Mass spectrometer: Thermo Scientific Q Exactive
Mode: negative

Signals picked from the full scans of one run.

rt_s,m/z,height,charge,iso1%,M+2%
161,211.134,2.7e5,-,-,-
161,241.039,2.5e5,-,-,-
161,317.072,1.6e5,-,-,-
161,463.095,1.6e5,-,-,-
161,253.144,8.4e4,-,-,-
161,237.044,7.7e4,-,-,-
161,493.033,7.2e4,-,-,-
161,362.186,6.3e4,-,-,-
161,218.896,6.0e4,-,-,-
161,167.851,5.3e4,-,-,-
161,209.154,5.2e4,-,-,-
161,197.093,5.1e4,-,-,-
162,265.075,3.3e5,-,-,-
162,436.245,2.5e5,-,-,-
162,281.107,2.0e5,-,-,-
162,167.020,1.8e5,-,-,-
162,431.337,1.7e5,1,31,-
162,521.082,1.6e5,1,36,41
162,539.251,1.6e5,-,-,-
162,431.032,1.5e5,-,-,-
162,93.001,1.4e5,-,-,-
162,132.045,1.4e5,-,-,-
162,92.021,1.3e5,-,-,-
162,498.274,1.1e5,-,-,-
162,250.002,9.5e4,-,-,-
162,449.043,9.0e4,-,-,-
162,80.940,8.9e4,-,-,-
162,200.093,8.2e4,-,-,-
162,505.051,8.0e4,-,-,-
162,529.446,7.9e4,-,-,-
162,613.541,7.9e4,-,-,-
162,78.941,7.5e4,-,-,-
162,374.475,7.4e4,-,-,-
162,224.165,7.2e4,-,-,-
162,91.957,6.9e4,-,-,-
162,136.991,6.6e4,-,-,-
162,521.170,3.7e5,1,29,-
162,300.026,3.3e5,-,-,-
162,401.291,3.1e5,1,34,-
162,515.431,2.0e5,-,-,-
162,457.226,1.7e5,-,-,-
162,253.075,1.5e5,-,-,-
162,237.149,1.2e5,-,-,-
162,93.019,1.2e5,-,-,-
162,271.228,1.1e5,-,-,-
162,169.849,8.7e4,-,-,-
162,374.013,7.2e4,-,-,-
162,433.976,6.9e4,-,-,-
162,434.554,6.8e4,-,-,-
162,284.420,6.5e4,-,-,-
162,468.247,3.7e4,-,-,-
163,418.050,4.0e5,1,13,-
163,267.090,2.5e5,-,-,-
163,404.301,2.4e5,-,-,-
163,215.015,1.4e5,-,-,-
163,722.598,1.2e5,-,-,-
163,524.270,1.1e5,-,-,-
163,239.940,1.1e5,-,-,-
163,302.165,9.9e4,-,-,-
163,423.306,9.6e4,-,-,-
163,375.049,8.2e4,-,-,-
163,497.251,5.0e4,-,-,-
163,77.453,4.7e4,-,-,-
164,357.014,1.4e5,-,-,-
164,214.108,1.3e5,-,-,-
164,92.050,1.1e5,-,-,-
164,99.926,1.1e5,-,-,-
164,393.028,9.6e4,-,-,-
164,163.896,9.0e4,-,-,-
164,150.056,5.3e4,-,-,-
164,389.400,4.3e4,-,-,-
164,418.600,3.4e5,-,-,-
164,715.609,3.0e5,1,73,-
164,487.400,2.5e5,-,-,-
164,421.308,2.3e5,-,-,-
164,74.990,1.8e5,-,-,-
164,597.368,1.8e5,-,-,-
164,110.958,1.4e5,-,-,-
164,415.306,1.3e5,-,-,-
164,768.530,1.3e5,-,-,-
164,523.150,1.2e5,-,-,-
164,791.551,1.2e5,-,-,-
164,300.080,1.1e5,-,-,-
164,127.003,9.8e4,-,-,-
164,118.004,9.3e4,-,-,-
165,110.976,3.6e5,-,-,-
165,243.053,2.8e5,-,-,-
165,164.035,2.6e5,-,-,-
165,694.567,2.4e5,-,-,-
165,333.091,1.8e5,-,-,-
165,400.306,1.7e5,-,-,-
165,569.336,1.7e5,-,-,-
165,479.126,1.6e5,-,-,-
165,138.056,1.3e5,-,-,-
165,393.526,9.6e4,-,-,-
165,120.045,4.7e4,-,-,-
165,365.469,4.5e4,-,-,-
165,372.275,2.6e5,1,41,-
165,376.271,2.5e5,-,-,-
165,100.737,1.6e5,-,-,-
165,192.049,1.1e5,-,-,-
165,180.030,9.1e4,-,-,-
165,75.145,8.5e4,-,-,-
165,132.082,4.8e4,-,-,-
166,666.536,3.4e5,-,-,-
166,373.260,3.3e5,-,-,-
166,116.928,3.0e5,-,-,-
166,269.248,2.7e5,-,-,-
166,429.195,1.7e5,-,-,-
166,123.902,1.0e5,-,-,-
166,365.025,5.2e4,-,-,-
166,285.207,5.0e4,-,-,-
166,240.937,4.8e4,-,-,-
166,118.918,4.7e4,-,-,-
166,77.934,3.8e4,-,-,-
166,297.243,2.3e5,-,-,-
166,688.582,2.1e5,-,-,-
166,163.076,1.5e5,-,-,-
166,203.082,1.0e5,-,-,-
166,496.239,1.0e5,-,-,-
166,241.217,5.2e4,-,-,-
166,78.941,4.4e4,-,-,-
166,315.063,4.4e4,-,-,-
167,222.923,2.8e5,-,-,-
167,283.417,2.8e5,-,-,-
167,375.025,1.8e5,-,-,-
167,239.942,9.5e4,-,-,-
167,227.022,8.0e4,-,-,-
167,134.865,7.8e4,-,-,-
167,451.306,7.3e4,-,-,-
167,97.450,7.0e4,-,-,-
167,225.008,2.3e5,-,-,-
167,414.200,2.1e5,-,-,-
167,130.944,2.0e5,-,-,-
167,407.256,1.6e5,-,-,-
167,206.009,1.2e5,-,-,-
167,495.121,1.1e5,-,-,-
167,242.176,1.0e5,-,-,-
167,122.976,9.5e4,-,-,-
167,100.933,9.4e4,-,-,-
167,352.213,8.3e4,-,-,-
167,300.043,6.1e4,-,-,-
168,511.220,2.1e5,-,-,-
168,371.281,1.7e5,-,-,-
168,443.223,1.4e5,-,-,-
168,476.192,1.2e5,-,-,-
168,743.474,1.1e5,1,60,-
168,232.979,7.6e4,-,-,-
168,242.103,7.1e4,-,-,-
168,487.173,6.8e4,-,-,-
168,298.247,4.7e4,-,-,-
168,74.990,3.8e4,-,-,-
169,470.242,1.7e5,-,-,-
169,221.104,1.6e5,-,-,-
169,771.504,1.0e5,1,63,-
169,133.066,9.0e4,-,-,-
169,317.054,5.9e4,-,-,-
169,501.416,5.9e4,-,-,-
169,208.934,3.7e5,-,-,-
169,165.055,2.5e5,-,-,-
169,135.045,1.8e5,-,-,-
169,224.056,1.0e5,-,-,-
169,213.052,7.3e4,-,-,-
169,92.050,6.0e4,-,-,-
169,191.108,5.8e4,-,-,-
169,213.150,5.8e4,-,-,-
169,283.080,5.6e4,-,-,-
169,80.894,5.5e4,-,-,-
169,125.900,5.3e4,-,-,-
169,186.077,4.9e4,-,-,-
170,115.921,3.5e5,-,-,-
170,279.124,3.3e5,1,22,-
170,417.590,3.1e5,-,-,-
170,333.228,2.7e5,1,21,-
170,390.536,1.9e5,-,-,-
170,461.348,1.7e5,1,36,-
170,255.361,1.3e5,-,-,-
170,457.187,1.2e5,-,-,-
170,493.123,1.1e5,-,-,-
170,403.270,1.0e5,-,-,-
170,316.057,9.5e4,-,-,-
170,250.981,8.9e4,-,-,-
170,149.061,8.7e4,-,-,-
170,385.046,8.5e4,-,-,-
170,389.206,6.2e4,-,-,-
170,235.182,5.9e4,-,-,-
170,459.333,5.9e4,-,-,-
170,134.866,5.2e4,-,-,-
170,192.030,5.0e4,-,-,-
170,209.934,5.0e4,-,-,-
170,169.849,4.5e4,-,-,-
170,145.087,4.4e4,-,-,-
170,417.419,4.4e4,-,-,-
170,472.890,4.2e4,-,-,-
170,210.931,1.1e5,-,-,-
170,409.273,7.1e4,-,-,-
170,146.908,6.6e4,-,-,-
170,209.067,5.8e4,-,-,-
170,163.015,5.1e4,-,-,-
170,112.999,4.1e4,-,-,-
